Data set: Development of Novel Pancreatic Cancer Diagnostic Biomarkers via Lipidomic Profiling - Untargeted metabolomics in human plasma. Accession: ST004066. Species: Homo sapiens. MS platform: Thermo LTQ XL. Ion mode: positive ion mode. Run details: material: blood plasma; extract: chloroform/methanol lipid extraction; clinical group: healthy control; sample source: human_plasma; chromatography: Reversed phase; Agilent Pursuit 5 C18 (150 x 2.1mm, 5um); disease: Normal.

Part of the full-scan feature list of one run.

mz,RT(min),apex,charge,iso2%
157.065,9.05,1.9e5,-,-
115.014,9.09,2.4e5,-,-
157.065,9.12,1.9e5,-,-
83.046,9.15,4.2e5,-,-
157.061,9.16,1.7e5,-,-
272.293,9.16,1.5e5,-,-
813.682,9.25,4.3e5,1,-
171.098,9.30,1.6e5,-,-
463.446,9.34,4.7e5,-,-
157.082,9.44,3.4e5,-,-
272.293,9.45,1.9e5,-,-
259.189,9.52,2.1e6,1,-
195.035,9.52,3.6e5,-,-
391.282,9.52,2.7e5,-,-
199.168,9.53,1.5e5,-,-
369.350,9.54,2.3e5,-,-
688.599,9.55,1.6e5,-,-
276.216,9.56,2.3e5,-,-
428.371,9.58,1.8e5,-,-
801.680,9.65,4.4e5,1,-
115.014,9.65,3.2e5,-,-
157.061,9.66,2.8e5,-,-
100.998,9.66,2.3e5,-,-
391.282,9.91,2.1e5,-,-
115.014,9.99,2.1e5,-,-
536.574,10.00,7.3e5,1,-
270.314,10.02,3.0e6,1,-
258.278,10.02,8.2e5,-,-
494.530,10.17,4.0e5,-,-
494.562,10.18,3.2e5,-,-
287.312,10.22,1.0e6,-,-
286.309,10.27,5.7e6,-,-
115.014,10.27,2.3e5,-,-
171.098,10.38,1.4e5,-,-
104.114,10.42,1.8e5,-,-
815.696,10.48,3.9e5,-,-
157.061,10.55,1.9e5,-,-
494.563,10.56,4.9e5,-,-
672.623,10.68,2.6e5,-,-
650.641,10.69,3.8e5,-,-
